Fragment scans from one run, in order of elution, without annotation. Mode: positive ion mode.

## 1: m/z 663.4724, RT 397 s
155.1024:7 166.9420:7 251.0394:10 273.0626:6 308.1155:9 327.0786:26 329.1003:5 363.1693:10 381.2869:5 383.1438:53 384.1450:11 439.2018:57 439.4116:5 440.2028:16 495.2627:100 496.2714:29 551.3269:83 552.3274:27 607.3910:27 608.3865:5 660.3937:7 663.4629:6

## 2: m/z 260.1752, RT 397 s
134.0547:42 146.0738:39 147.0722:32 158.0696:27 160.0714:28 172.0706:53 174.0495:50 175.0649:100 186.0652:35 188.0748:32 189.0595:39 200.1107:39 202.0903:32 258.1463:49

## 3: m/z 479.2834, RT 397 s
105.0721:83 216.1173:73 338.0997:100 404.2893:70 435.3153:93

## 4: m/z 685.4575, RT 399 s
107.0743:90 315.2228:76 408.4137:100 452.4640:85 496.2519:61 497.2726:83 553.3185:46 608.3641:59 683.5455:32

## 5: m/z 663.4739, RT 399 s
301.1354:6 307.1159:8 327.0799:17 383.1373:36 384.1417:9 439.2007:76 440.2119:26 495.2657:100 496.2656:29 497.2641:20 551.3312:72 552.3304:41 553.3372:7 561.3478:5 583.8448:5 607.3939:29 608.3998:17 609.3898:10 645.2309:8 650.6989:5 661.3436:6 663.4642:6

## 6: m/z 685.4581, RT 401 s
173.0839:100 304.2188:31 327.1999:21 330.2000:51 384.1304:34 391.3097:42 427.7811:28 496.2758:35 497.2859:48 553.3240:21 586.2817:45 622.6993:46 665.4326:28

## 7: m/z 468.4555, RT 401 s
84.0785:6 102.0882:11 116.0539:6 123.1176:5 172.1194:9 217.2058:3 306.2345:4 311.2965:57 312.2855:6 328.3300:3 368.3531:100 369.3651:21 412.3362:5

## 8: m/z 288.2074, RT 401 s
106.0676:13 130.0701:8 146.0614:9 147.0646:14 159.0650:10 174.0596:7 175.0626:100 176.0752:28 185.0668:13 186.0575:41 187.0579:13 188.0741:19 189.0714:20 215.1066:13 270.1948:11 286.1837:82

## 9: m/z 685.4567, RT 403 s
133.0904:74 173.0848:100 177.1250:74 260.1591:74 289.1577:71 401.0428:71 403.2926:71 427.3088:79 517.4077:68 538.4234:65 552.3940:65 558.1845:68 665.4689:82 674.7090:62

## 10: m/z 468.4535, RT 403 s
102.0951:5 116.0545:19 119.0885:5 159.0738:5 172.1176:26 209.0923:5 267.2808:4 286.0229:4 311.2958:41 312.3043:18 326.2982:5 328.3168:7 329.3220:4 367.2715:3 368.3553:100 369.3586:15 425.2821:5 427.2851:5 465.3054:7

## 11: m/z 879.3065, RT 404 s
116.0550:11 128.1454:3 172.1176:19 217.1060:9 286.0349:3 471.1083:100 472.1091:22 473.1061:53 474.1108:7

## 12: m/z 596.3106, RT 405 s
139.1131:64 152.1561:59 158.0621:51 173.1012:74 175.0692:38 255.1043:59 261.1671:40 281.2772:53 331.2094:57 345.1226:49 353.1022:55 365.1208:62 385.1566:38 436.3149:53 441.2151:81 442.2199:51 476.3103:38 497.2666:100 530.3180:62 537.4111:55 553.3296:40 564.1780:51

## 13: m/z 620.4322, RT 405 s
89.0599:15 144.0811:10 145.0775:17 168.9417:11 188.9645:10 203.1072:9 240.9594:100 242.9595:39 287.2093:10 368.1477:11 391.2099:10 409.1530:52 410.1435:14 411.1365:33 425.3469:16 537.3929:11 543.2797:13 547.1841:13 577.3369:95 578.3247:20 579.3405:42 580.3640:11

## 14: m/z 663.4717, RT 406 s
251.0482:5 302.1774:6 307.1139:7 327.0832:14 363.1989:5 383.1466:26 384.1340:14 419.2166:5 422.1845:5 439.2039:80 440.2148:7 441.1883:6 495.2653:100 496.2743:33 497.2624:5 522.3627:6 551.3288:85 552.3317:20 553.3413:10 596.3065:6 607.3917:27 608.3907:11

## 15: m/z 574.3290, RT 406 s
116.0205:100 118.0195:21 143.0195:22 201.1226:23 240.9709:21 242.9899:24 246.0737:20 259.1724:36 266.7073:20 308.2130:29 314.2162:26 319.0365:23 333.1886:21 347.1841:65 361.1543:26 368.1495:24 409.1372:29 417.1961:36 445.1932:82 446.1965:31 543.2651:47 544.2769:25

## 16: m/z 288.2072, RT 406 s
146.0939:6 147.0681:13 158.0621:12 159.0783:12 163.0698:9 165.0537:14 175.0681:64 176.0697:13 177.0737:11 184.0801:17 186.0610:41 187.0739:16 188.0755:18 189.0825:11 198.1005:11 200.0706:11 202.0821:16 230.1557:9 240.0811:14 271.1184:15 272.2531:11 286.1871:100

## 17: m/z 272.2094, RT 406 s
95.0835:22 130.0632:23 145.0468:25 158.0701:15 159.0703:85 161.0654:15 172.0690:24 183.0696:20 184.0782:98 185.0880:57 186.0485:13 188.0798:14 216.0993:15 222.7464:17 245.1846:16 247.9370:12 270.1869:100

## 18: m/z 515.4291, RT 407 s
85.0986:9 89.0020:13 115.0262:9 116.0539:12 143.0173:100 168.0146:9 188.0794:8 234.0254:9 260.1682:10 288.0194:15 288.1925:12 347.1677:10 404.1874:11 513.4691:9

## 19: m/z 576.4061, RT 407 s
100.0250:25 116.0203:36 118.0192:33 147.1166:59 217.1120:27 229.0401:18 235.0699:21 240.9592:77 259.1749:34 299.0491:49 312.0739:18 361.1426:27 389.1356:19 393.0646:30 403.2330:21 409.1491:19 445.2029:92 446.1955:27 460.3085:26 487.1920:26 543.2678:100 571.4066:21

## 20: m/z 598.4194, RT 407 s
135.0975:4 144.0731:9 188.1056:8 221.1411:9 226.0401:7 286.1725:5 289.1564:4 298.2229:5 300.1966:4 340.7895:4 377.2654:4 379.2737:4 396.4333:4 489.3066:6 497.2822:5 498.2815:3 596.2932:100

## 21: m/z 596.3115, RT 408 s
133.0972:59 143.0192:85 155.1026:90 177.1158:49 213.1014:69 260.1785:100 280.1338:49 286.1876:51 319.2767:62 382.2963:69 399.2177:69 451.3267:87 452.1125:79 454.3380:74 497.2836:85 536.2490:59 537.3820:46 545.2909:67 546.3333:67 567.3151:54

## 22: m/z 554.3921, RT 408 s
73.0298:87 171.1189:87 219.0983:83 272.1684:80 275.1842:90 328.2456:100 340.3542:83 519.4518:73 551.3658:73 551.5005:73 552.8636:90

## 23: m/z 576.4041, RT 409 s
116.0199:100 200.1205:31 203.1072:24 240.9709:58 242.9937:25 246.1537:31 259.1827:29 299.0498:60 345.1581:29 361.1312:35 389.1450:25 410.1435:31 411.1510:28 421.2551:25 445.1970:83 485.3817:48 487.2152:45 536.3535:42 537.3294:37 543.2606:37 553.2996:33 573.3107:48

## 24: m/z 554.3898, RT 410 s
89.0632:60 97.0829:81 146.1004:100 212.1353:70 221.1605:54 258.1575:60 287.1445:44 313.2806:44 494.2410:51

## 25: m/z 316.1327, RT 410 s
81.0728:9 105.0463:8 107.0539:16 119.0883:8 126.0089:13 143.0729:7 162.0458:9 162.1026:7 163.1105:8 164.1215:7 175.0692:8 189.0865:8 197.0884:10 225.0833:10 238.1197:8 259.1930:7 260.0591:100 261.0638:26 262.0549:19 300.0839:11 300.2251:10 314.2172:13

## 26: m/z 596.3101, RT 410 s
158.0942:100 213.1391:64 289.1462:60 309.1089:56 311.2981:51 318.1735:82 326.2514:87 333.2078:58 369.6903:67 371.2976:82 497.2640:60 563.3154:53

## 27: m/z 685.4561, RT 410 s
229.1564:97 260.1585:93 384.1440:80 401.2973:90 487.1950:73 497.1503:100 532.3508:87 539.1768:80 586.3298:63 609.3958:77

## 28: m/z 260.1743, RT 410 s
105.0659:15 130.0777:15 145.0544:11 146.0619:40 147.0672:38 159.0720:19 161.0493:13 172.0712:18 175.0643:100 176.0696:38 179.0215:14 188.0737:14 189.0848:20 190.0870:19 202.0911:33 228.1539:12 258.1788:15

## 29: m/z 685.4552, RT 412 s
169.0913:45 173.0812:57 260.1570:55 272.2148:67 288.1970:81 329.2527:71 383.1088:55 440.1993:74 497.2512:100 551.3387:57 608.4222:76 683.6411:43

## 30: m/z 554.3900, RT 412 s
144.0815:100 245.2352:90 259.1526:70 270.1911:42 272.1937:62 274.1714:52 276.1699:92 286.1848:62 302.1894:92 312.1543:90 315.2251:87 348.6614:65 351.1654:65 357.1874:47 382.4727:47 408.2878:50 487.3308:70 534.4523:60 537.3817:45 551.3198:85 551.5183:55 552.5319:62

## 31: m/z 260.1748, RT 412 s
130.0853:8 136.0779:14 146.0662:21 147.0732:13 159.0659:40 175.0660:100 176.0685:33 186.0625:20 188.0664:26 189.0818:12 190.0876:14 200.1090:10 243.1136:11 258.1566:21

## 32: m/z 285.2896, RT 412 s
144.0432:8 146.0623:6 147.0577:11 159.0702:6 160.0804:7 170.1040:8 173.0849:7 174.0632:22 175.0610:43 186.0584:100 187.0714:6 188.0735:24 196.0749:6 198.0969:15 199.0999:13 202.0916:11 258.1480:7

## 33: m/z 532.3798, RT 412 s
85.0991:77 89.0121:71 113.1342:60 161.0254:83 165.0624:63 179.0390:100 179.1414:66 221.1137:54 240.1905:66 289.2012:74 331.2336:80 333.1971:66 403.2032:63 511.3362:66 529.3802:91 530.4662:80

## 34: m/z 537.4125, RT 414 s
135.1215:35 227.0985:39 258.1910:30 260.1739:100 261.1699:35 275.1244:24 280.1695:39 283.2722:36 285.1528:29 286.1796:54 369.2052:100 371.2099:40 439.3073:24 457.4334:35 478.3069:36 479.7578:40 495.2993:81 497.3792:41 517.2961:25 534.4566:27 535.2870:41 535.4136:73

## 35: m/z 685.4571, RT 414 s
269.2563:3 272.1973:5 287.0396:3 289.1819:4 300.0349:5 328.2268:4 334.0263:4 366.1730:4 413.2779:3 417.0705:4 443.3245:5 498.2507:5 532.4249:4 588.1743:5 642.9697:2 643.2997:12 644.3029:5 655.2859:4 683.2355:7 685.4480:100

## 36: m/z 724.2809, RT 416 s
333.0305:6 349.0661:9 359.0448:6 382.0786:5 385.1030:5 399.0805:8 415.1152:9 417.1147:5 493.1586:6 613.8504:5 627.1892:7 667.2144:12 668.2137:12 669.2078:9 683.2405:100 684.2508:30 685.2401:57 685.4468:38 686.2451:17 686.4520:14 721.3508:5 722.3765:6

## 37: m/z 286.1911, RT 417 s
103.0777:13 133.0701:9 146.0641:20 147.0673:26 158.0645:25 159.0732:23 160.0905:11 162.0644:9 174.0612:15 175.0703:71 176.0685:9 186.0592:100 188.0713:43 189.0893:11 198.0962:14 200.0813:13 202.0850:14 212.1106:14 214.1206:14 230.1258:9 260.2344:11 272.2046:13

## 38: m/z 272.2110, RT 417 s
130.0651:11 159.0736:100 160.0775:27 168.0916:13 172.0791:67 175.0634:13 184.0820:87 185.0944:54 186.0912:19 187.0961:15 258.1921:9 270.1955:63

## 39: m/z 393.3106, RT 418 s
80.0894:5 149.0261:100 150.0285:16 222.2541:6 281.1658:7

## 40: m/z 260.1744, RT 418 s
118.0621:8 130.0716:10 146.0632:44 147.0680:18 158.0716:11 172.0782:29 175.0660:100 176.0699:15 186.0961:13 188.0716:20 189.0882:9 190.0976:11 203.1273:10 213.1132:11 245.1768:11 258.1580:19

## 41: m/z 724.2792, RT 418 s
223.0600:5 315.0262:5 333.0430:5 359.0470:26 361.0512:5 399.0847:11 415.1137:7 417.1185:6 435.1347:5 493.1550:5 549.2286:5 627.1673:8 637.2497:6 667.2071:21 668.2151:5 669.2054:16 683.2378:100 684.2446:50 685.2347:42 685.4449:24 686.2278:12 686.4524:11

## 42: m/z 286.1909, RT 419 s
130.0716:10 133.0599:12 144.0518:11 145.0558:9 146.0632:15 155.0806:10 159.0722:18 161.0750:12 174.0548:15 175.0650:93 183.0741:18 186.0575:100 187.0602:23 188.0814:15 189.0795:22 197.0861:9 199.0957:10 200.0629:12 201.0822:12 214.0848:10 271.1839:12 284.3348:15

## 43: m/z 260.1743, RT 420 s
131.0686:10 146.0545:14 147.0666:69 158.0625:9 159.0676:19 160.0723:9 162.0623:17 175.0655:100 176.0727:23 186.0603:29 187.0624:16 188.0747:28 189.0760:20 198.0971:10 214.1178:11 258.1788:14

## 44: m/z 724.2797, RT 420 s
83.0476:5 241.1888:6 279.1202:9 281.0960:6 286.1845:8 336.0419:5 359.0508:8 367.0851:7 415.1187:5 449.1375:5 493.1393:7 533.2001:6 549.2138:5 627.1739:5 667.2048:11 669.2075:11 683.2312:100 684.2394:35 685.2256:31 685.4378:15 686.2314:9 686.4287:6

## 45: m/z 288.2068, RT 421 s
116.0613:6 120.1133:7 146.0640:9 147.0681:25 159.0706:19 160.0472:5 162.0511:11 172.0799:6 174.0589:12 175.0650:34 176.0696:14 177.0487:7 183.0665:6 184.0805:6 186.0590:89 187.0661:8 188.0698:25 189.0797:16 202.0927:21 214.0898:14 256.1443:6 286.1821:100

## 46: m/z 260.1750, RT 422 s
73.9644:7 130.0658:11 132.0480:7 146.0640:14 147.0734:32 148.0639:9 159.0717:28 160.0720:7 172.0712:7 175.0642:100 176.0715:23 186.0543:15 187.0805:12 188.0725:14 189.0865:18 190.0846:16 202.0820:8 212.1075:6 258.1676:17

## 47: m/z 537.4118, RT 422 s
108.0796:55 172.1214:31 197.0753:47 198.0968:34 223.1748:40 232.1769:39 233.0324:39 236.0586:37 265.0755:39 274.1496:40 286.1880:100 330.1431:39 333.2776:31 358.2595:34 359.7571:60 365.1208:39 370.2176:39 426.1492:34 469.3662:44 534.4061:39 534.8194:45

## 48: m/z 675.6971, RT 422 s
95.0874:4 114.0918:5 128.1078:5 137.1335:4 142.1215:4 149.1359:4 177.1671:3 198.1877:4 212.2069:6 240.2296:3 268.2627:3 303.3089:11 304.3093:4 321.3168:16 322.3206:5 338.3430:100 339.3460:19

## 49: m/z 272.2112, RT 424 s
142.0604:6 158.0662:9 159.0700:76 160.0717:26 162.0617:6 163.0614:9 168.0824:7 169.0905:6 172.0753:61 173.0783:14 175.0605:14 176.0740:18 183.0694:11 184.0783:88 185.0842:51 186.0880:20 198.0964:19 199.0965:9 227.1533:14 255.2261:9 270.1860:100

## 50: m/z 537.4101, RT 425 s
197.1018:38 199.1295:41 210.2267:40 223.1012:33 270.1882:38 272.2001:60 274.2019:33 276.1633:52 286.1861:100 288.1927:40 330.2004:38 331.1277:40 353.1256:33 366.1139:33 368.1104:41 369.2119:34 390.3273:41 474.3778:33 482.2263:45 491.4243:36 495.3427:41 535.3936:67

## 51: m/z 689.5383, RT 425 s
133.0973:15 141.0896:19 226.9516:18 260.1689:30 264.1729:15 270.1847:19 272.2001:17 273.2047:23 274.2019:19 277.1653:17 289.0916:24 295.1599:19 301.1695:18 310.6681:19 333.2072:14 538.4510:18 541.7841:19 579.9870:17 652.1324:26 685.9622:15 686.4539:100

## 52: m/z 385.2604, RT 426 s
102.0130:26 118.9753:6 160.9971:57 161.9981:4 162.9942:4 273.1223:100 274.1236:13 275.1181:8

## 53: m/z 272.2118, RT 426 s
146.0615:6 159.0692:100 160.0658:16 168.0839:12 169.0821:5 170.0616:15 172.0794:37 173.0917:9 175.0603:9 184.0778:82 185.0824:31 186.0889:13 198.0947:22 199.1203:6 202.0906:6 215.0974:7 270.1871:99

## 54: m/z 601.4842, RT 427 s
127.9777:32 175.0688:26 179.9775:38 260.1598:100 261.1767:60 285.2782:26 287.1762:47 288.1961:54 296.1570:36 300.1855:24 301.1029:24 305.2093:25 329.3667:45 340.2366:33 363.1737:27 376.9930:23 386.1696:23 420.2081:39 559.3874:27 567.0267:41 598.9047:29 599.6039:24

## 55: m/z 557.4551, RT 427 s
173.0840:21 176.0739:27 211.0870:19 260.1635:21 272.2104:18 274.1408:100 275.1525:21 300.1966:17 301.1803:21 302.1679:45 303.1748:24 330.2928:19 437.4197:19 452.3022:20 468.2885:22 498.3295:21 503.3938:17 514.3361:23 536.4408:18 538.3766:19 554.4169:20 554.8737:25

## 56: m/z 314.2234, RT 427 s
146.0656:18 147.0647:17 172.0791:27 173.0924:18 174.0497:26 175.0603:100 176.0739:15 184.0710:14 186.0977:19 188.0684:37 189.0773:13 198.0963:14 199.0844:18 202.0944:12 213.0921:19 214.0889:13 215.0974:23 272.1999:10 296.1983:8 297.2000:28 298.2062:17 312.3405:16

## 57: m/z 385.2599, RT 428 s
102.0148:21 118.9768:13 160.9982:55 161.9992:4 162.9941:4 273.1243:100 274.1253:11 275.1194:9

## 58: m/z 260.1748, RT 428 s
104.0493:6 146.0621:20 147.0702:33 158.0624:5 159.0719:16 160.0722:5 161.0657:4 172.0812:5 173.0847:6 175.0661:100 176.0731:27 177.0740:5 178.0763:5 186.0624:14 187.0761:5 188.0730:32 189.0757:8 201.0777:8 202.1004:5 204.1080:4 242.1501:5 258.1595:9

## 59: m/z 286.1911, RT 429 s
119.0746:7 146.0637:14 147.0619:7 148.0719:10 159.0681:44 162.0577:8 172.0800:7 173.0786:14 174.0571:6 175.0651:67 176.0661:13 184.0804:7 185.0849:12 186.0560:100 187.0629:6 188.0741:26 189.0780:9 200.0757:7 201.0828:11 202.0882:26 212.1034:8 284.3297:8

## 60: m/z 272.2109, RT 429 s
130.0706:7 146.0236:6 159.0722:53 160.0729:26 162.0541:5 166.0710:6 168.0813:17 172.0779:52 173.0874:12 174.0854:5 182.0966:6 184.0796:93 185.0849:41 186.0914:36 198.0929:5 199.0652:4 212.0984:5 213.1301:4 270.1855:100

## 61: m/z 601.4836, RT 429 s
90.9832:39 158.9612:31 226.9523:44 245.8042:39 260.1650:47 261.1674:73 286.1844:35 287.1989:42 288.2008:100 289.2117:40 296.2130:40 301.8123:50 355.1419:34 419.2303:31 489.3225:31 518.3647:40 557.4635:24 594.6639:42 598.4004:40 599.3987:40

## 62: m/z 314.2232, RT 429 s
130.0415:28 143.0731:25 147.0730:38 159.0737:36 160.0840:61 170.0706:22 172.0844:28 173.0847:28 174.0504:27 175.0697:87 176.0853:35 186.0549:78 188.0717:100 189.0838:47 200.1208:21 201.0687:22 202.0914:30 214.0990:25 254.1790:28 291.0683:40 312.1989:38 312.3270:22

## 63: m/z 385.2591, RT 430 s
77.0209:5 84.9809:3 102.0107:17 107.0875:3 118.9782:7 126.0423:4 136.1216:3 160.9937:56 161.9965:7 162.9959:8 231.0991:3 253.7206:5 273.1211:100 274.1241:7 275.1124:12 382.2690:3

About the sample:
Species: Pseudomonas aeruginosa
Mass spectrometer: microTOF LC
Study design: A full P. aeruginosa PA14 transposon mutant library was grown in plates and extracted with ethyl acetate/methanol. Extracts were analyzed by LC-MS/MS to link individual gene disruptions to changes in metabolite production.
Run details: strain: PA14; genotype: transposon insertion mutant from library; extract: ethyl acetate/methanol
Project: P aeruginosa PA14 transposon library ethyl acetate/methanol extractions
